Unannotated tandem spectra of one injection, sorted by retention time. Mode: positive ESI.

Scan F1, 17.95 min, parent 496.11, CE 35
- 478.14: 100
- 487.08: 36
- 478.98: 33
- 398.88: 29
- 464.62: 27
- 343.16: 23
- 477.35: 23
- 381.24: 21
- 361.28: 17
- 452.11: 15
- 423.39: 14
- 360.38: 13
- 481.08: 12
- 380.18: 12
- 188.11: 11
- 333.54: 11
- 379.07: 11
- 465.93: 11
- 469.07: 11
- 356.19: 10
- 289.99: 9
- 461.83: 8
- 288.16: 8
- 362.24: 7
- 317.17: 7
- 482.11: 7
- 439.02: 7
- 451.25: 7
- 334.33: 7
- 358.07: 7
- 329.12: 7
- 289.17: 7
- 287.20: 7
- 367.28: 6
- 432.57: 6
- 420.22: 6

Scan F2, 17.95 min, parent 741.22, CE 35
- 432.94: 100
- 287.08: 80
- 594.83: 56
- 578.96: 8
- 449.12: 6
- 576.88: 3
- 516.92: 3
- 729.06: 2

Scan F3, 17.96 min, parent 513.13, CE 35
- 494.80: 100
- 351.18: 86
- 384.50: 78
- 483.23: 66
- 469.32: 45
- 329.48: 42
- 493.99: 22
- 222.14: 21
- 409.30: 20
- 461.27: 19
- 498.13: 19
- 211.26: 16
- 446.89: 15
- 215.53: 13
- 320.35: 13
- 336.86: 12
- 438.05: 12
- 466.97: 8

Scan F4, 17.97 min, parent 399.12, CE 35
- 237.06: 100
- 160.14: 27
- 279.09: 4
- 345.10: 2

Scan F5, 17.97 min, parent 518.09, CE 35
- 286.07: 100
- 377.91: 65
- 437.78: 57
- 298.94: 50
- 356.10: 49
- 285.08: 37
- 474.95: 31
- 299.96: 29
- 317.95: 25
- 376.92: 21
- 355.08: 20
- 316.86: 18
- 315.05: 17
- 315.89: 16
- 361.91: 15
- 331.10: 15
- 302.08: 15
- 267.09: 14
- 160.18: 13
- 268.10: 13
- 490.96: 12
- 393.08: 11
- 420.14: 10
- 258.02: 10
- 301.10: 10
- 281.08: 9
- 332.98: 9
- 161.28: 8
- 233.29: 8
- 201.06: 7
- 332.13: 6
- 281.97: 6
- 372.52: 6
- 345.65: 5
- 318.94: 5
- 358.97: 5

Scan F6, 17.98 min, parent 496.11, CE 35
- 398.84: 100
- 478.16: 81
- 479.05: 57
- 343.10: 52
- 481.69: 46
- 330.09: 36
- 477.41: 35
- 381.28: 32
- 373.98: 30
- 431.42: 27
- 433.30: 22
- 283.14: 21
- 380.17: 20
- 460.50: 18
- 333.18: 17
- 374.84: 15
- 387.34: 15
- 253.17: 15
- 172.49: 12
- 483.72: 12
- 452.44: 11
- 269.06: 11
- 348.14: 11
- 358.04: 10
- 367.03: 10
- 178.98: 10
- 416.04: 10
- 333.87: 10
- 325.09: 10
- 407.23: 9
- 375.47: 9
- 301.00: 9
- 165.44: 9
- 461.96: 9
- 360.75: 8
- 341.14: 7

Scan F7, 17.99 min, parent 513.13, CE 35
- 495.42: 100
- 494.06: 97
- 309.48: 95
- 333.28: 93
- 393.03: 92
- 498.14: 86
- 330.13: 78
- 449.20: 72
- 499.33: 58
- 365.19: 55
- 491.72: 52
- 428.29: 50
- 327.14: 48
- 328.90: 48
- 486.15: 46
- 496.14: 44
- 391.23: 41
- 455.09: 40
- 469.19: 37
- 504.69: 31
- 406.01: 30
- 447.01: 30
- 306.70: 27
- 409.46: 26
- 465.15: 19
- 411.06: 15
- 284.35: 14
- 362.41: 14

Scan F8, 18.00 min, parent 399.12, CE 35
- 237.09: 100
- 160.23: 27
- 279.12: 4

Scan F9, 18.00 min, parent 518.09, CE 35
- 286.11: 100
- 378.01: 77
- 437.97: 63
- 298.93: 50
- 356.01: 47
- 285.01: 43
- 474.91: 41
- 300.02: 35
- 267.08: 30
- 354.93: 29
- 317.94: 29
- 330.89: 23
- 361.92: 21
- 302.06: 19
- 376.79: 18
- 315.93: 18
- 437.22: 16
- 420.05: 15
- 161.15: 15
- 315.06: 14
- 268.09: 13
- 491.00: 13
- 316.90: 12
- 160.19: 12
- 373.72: 11
- 301.01: 10
- 332.96: 10
- 258.07: 10
- 281.14: 9
- 201.18: 9
- 360.88: 9
- 257.07: 9
- 314.32: 8
- 474.06: 8
- 393.09: 7
- 473.20: 7

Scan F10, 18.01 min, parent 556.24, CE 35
- 543.47: 100
- 474.03: 55
- 538.34: 40
- 374.92: 33
- 532.11: 27
- 475.25: 25
- 345.87: 25
- 511.71: 20
- 539.24: 19
- 420.88: 17
- 394.26: 17
- 393.16: 16
- 494.07: 15
- 510.20: 12
- 434.88: 11
- 357.29: 11
- 463.80: 10
- 488.26: 9
- 496.16: 6
- 355.29: 6
- 376.14: 6
- 440.01: 5
- 309.19: 5
- 320.82: 4
- 298.29: 4
- 327.97: 3

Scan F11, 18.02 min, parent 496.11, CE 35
- 478.09: 100
- 398.64: 39
- 367.22: 38
- 363.12: 38
- 478.98: 36
- 452.05: 34
- 415.25: 34
- 406.91: 31
- 460.19: 29
- 375.22: 28
- 477.14: 28
- 364.22: 25
- 487.57: 23
- 343.06: 23
- 393.07: 21
- 271.03: 21
- 329.30: 18
- 333.01: 16
- 379.21: 14
- 355.11: 14
- 380.16: 14
- 315.22: 13
- 397.25: 13
- 373.16: 13
- 450.42: 13
- 346.10: 12
- 396.01: 12
- 462.46: 11
- 402.71: 11
- 433.48: 11
- 303.85: 11
- 334.30: 10
- 283.18: 10
- 333.70: 10
- 374.18: 10
- 269.07: 9

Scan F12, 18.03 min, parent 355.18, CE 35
- 193.14: 100
- 201.14: 21
- 337.16: 13
- 309.31: 11
- 175.17: 5
- 287.93: 4
- 266.92: 4
- 310.05: 3
- 311.39: 3
- 241.28: 3
- 254.56: 3
- 160.17: 2
- 233.07: 2
- 342.64: 2
- 294.88: 2

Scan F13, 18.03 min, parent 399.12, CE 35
- 237.06: 100
- 160.23: 30
- 279.07: 7
- 381.10: 2

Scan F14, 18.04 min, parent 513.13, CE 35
- 469.31: 100
- 461.91: 46
- 495.20: 45
- 345.33: 38
- 482.49: 37
- 245.62: 35
- 392.98: 26
- 249.06: 16
- 421.23: 16
- 449.14: 16
- 453.42: 16
- 414.41: 15
- 346.94: 15
- 294.10: 15
- 350.86: 15
- 411.15: 14
- 432.05: 14
- 485.03: 14
- 447.24: 14
- 289.14: 12
- 292.29: 12
- 308.22: 11
- 322.35: 8
- 290.90: 8
- 477.12: 8
- 390.40: 7
- 265.12: 6
- 466.90: 6
- 389.25: 5

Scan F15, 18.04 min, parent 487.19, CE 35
- 308.05: 100
- 262.09: 7
- 469.80: 5

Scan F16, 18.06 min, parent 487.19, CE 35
- 308.06: 100
- 262.16: 7
- 469.90: 4

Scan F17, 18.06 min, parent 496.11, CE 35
- 478.30: 100
- 477.26: 74
- 363.46: 56
- 380.06: 41
- 449.89: 41
- 415.08: 35
- 398.80: 24
- 486.56: 21
- 436.38: 19
- 442.20: 19
- 487.55: 18
- 481.28: 18
- 468.18: 17
- 334.16: 17
- 364.47: 16
- 350.24: 16
- 464.38: 16
- 301.05: 15
- 351.25: 15
- 393.23: 15
- 479.15: 14
- 446.88: 14
- 195.19: 14
- 374.99: 13
- 474.32: 13
- 332.25: 13
- 302.85: 13
- 349.15: 13
- 177.13: 12
- 451.18: 11
- 418.14: 11
- 465.14: 11
- 187.17: 11
- 353.20: 11
- 366.15: 11
- 329.24: 11

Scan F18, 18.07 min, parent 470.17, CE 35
- 452.19: 100
- 308.09: 95
- 307.14: 71
- 426.17: 37
- 309.00: 36
- 262.13: 34
- 392.35: 28
- 438.96: 21
- 233.08: 21
- 293.14: 19
- 440.22: 19
- 461.04: 17
- 346.86: 16
- 425.49: 16
- 424.00: 15
- 458.31: 15
- 259.15: 14
- 290.05: 14
- 339.19: 13
- 356.28: 13
- 317.20: 13
- 407.14: 12
- 380.76: 12
- 453.58: 12
- 294.99: 12
- 349.71: 12
- 433.97: 11
- 379.92: 11
- 384.05: 10
- 365.40: 10
- 451.12: 10
- 411.11: 9
- 399.50: 9
- 455.36: 9
- 294.09: 9
- 388.94: 8

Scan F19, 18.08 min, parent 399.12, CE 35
- 237.09: 100
- 160.20: 30
- 286.19: 10
- 279.22: 4
- 381.25: 3

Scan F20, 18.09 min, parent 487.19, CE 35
- 308.04: 100
- 262.07: 8
- 469.62: 5
- 244.22: 2

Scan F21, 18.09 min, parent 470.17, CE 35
- 452.25: 100
- 308.05: 92
- 426.27: 72
- 306.92: 59
- 434.14: 49
- 439.79: 41
- 431.57: 31
- 389.21: 27
- 451.35: 24
- 460.86: 24
- 350.17: 19
- 422.97: 19
- 291.22: 18
- 407.65: 17
- 383.36: 17
- 399.40: 17
- 275.15: 16
- 260.11: 16
- 438.46: 16
- 432.27: 15
- 379.19: 15
- 416.62: 15
- 424.22: 15
- 343.39: 13
- 353.86: 13
- 398.24: 12
- 455.27: 12
- 233.02: 11
- 251.21: 11
- 309.20: 11
- 393.09: 10
- 244.19: 10
- 405.21: 10
- 357.16: 10
- 330.95: 10
- 447.08: 10

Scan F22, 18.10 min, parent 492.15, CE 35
- 361.01: 100
- 289.11: 33
- 330.14: 13
- 464.09: 6
- 362.05: 6
- 345.15: 5
- 199.12: 3
- 363.01: 3
- 430.15: 2
- 275.01: 2
- 474.02: 2

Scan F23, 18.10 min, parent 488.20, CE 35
- 309.04: 100
- 308.06: 63
- 470.79: 6
- 262.05: 6
- 263.20: 5
- 469.73: 4

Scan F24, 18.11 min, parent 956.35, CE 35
- 605.87: 100
- 793.43: 97
- 721.16: 51
- 920.15: 47
- 680.94: 46
- 835.31: 45
- 923.84: 37
- 854.67: 36
- 607.13: 35
- 938.17: 34
- 787.33: 30
- 850.17: 29
- 408.33: 28
- 298.90: 28
- 946.73: 28
- 477.17: 27
- 762.08: 27
- 919.14: 26
- 794.28: 26
- 377.20: 24
- 902.92: 23
- 809.19: 20
- 627.21: 19
- 522.85: 19
- 882.44: 18
- 726.37: 18
- 512.94: 17
- 833.49: 16
- 893.11: 15
- 913.13: 15
- 795.48: 15
- 338.02: 15
- 867.87: 15
- 782.42: 15
- 686.48: 14
- 613.34: 13

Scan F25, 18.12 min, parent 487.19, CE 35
- 308.04: 100
- 262.19: 7
- 469.74: 5

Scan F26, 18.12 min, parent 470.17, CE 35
- 426.20: 100
- 307.98: 72
- 452.16: 68
- 425.14: 51
- 307.05: 40
- 388.51: 31
- 338.80: 29
- 451.30: 26
- 389.15: 26
- 457.15: 20
- 349.85: 19
- 405.96: 18
- 340.20: 18
- 233.05: 16
- 415.98: 15
- 406.90: 14
- 316.42: 14
- 409.79: 13
- 440.00: 13
- 234.28: 12
- 438.76: 12
- 460.95: 11
- 403.78: 11
- 404.57: 9
- 429.77: 8
- 373.40: 8
- 447.69: 8
- 331.35: 8
- 412.22: 8
- 327.26: 8
- 424.09: 7
- 357.09: 7
- 146.16: 6
- 292.77: 6
- 243.96: 6
- 420.07: 6

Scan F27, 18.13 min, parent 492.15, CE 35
- 361.08: 100
- 289.09: 36
- 330.15: 13
- 464.19: 5
- 363.21: 4
- 362.08: 4
- 430.14: 3
- 345.10: 3

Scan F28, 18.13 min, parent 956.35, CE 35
- 937.28: 100
- 868.14: 77
- 938.32: 69
- 775.44: 68
- 606.15: 48
- 877.46: 48
- 793.18: 46
- 920.22: 45
- 308.12: 45
- 544.02: 43
- 850.19: 38
- 651.47: 37
- 794.31: 36
- 851.17: 35
- 590.01: 34
- 802.93: 34
- 821.99: 34
- 458.16: 33
- 617.31: 32
- 317.29: 31
- 786.29: 26
- 724.29: 26
- 310.21: 25
- 792.23: 24
- 480.91: 22
- 588.11: 22
- 486.99: 21
- 315.45: 20
- 374.59: 20
- 912.11: 20
- 925.47: 20
- 625.26: 19
- 417.34: 19
- 732.44: 18
- 776.29: 18
- 601.40: 17

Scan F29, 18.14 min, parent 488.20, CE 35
- 309.05: 100
- 308.02: 81
- 470.77: 7
- 263.16: 6
- 262.10: 5
- 469.65: 4

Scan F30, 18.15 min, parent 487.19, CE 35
- 308.07: 100
- 262.17: 7
- 469.75: 3
- 244.17: 2

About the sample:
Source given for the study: Arabidopsis thaliana
Acquired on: LTQ-FT (Thermo Fisher Scientific)
Run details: genotype: wild-type; isolate: KDRI2022_SE20_AT0001; organism: Arabidopsis thaliana
Project: Arabidopsis thaliana leaf metabolite analysis for a software test
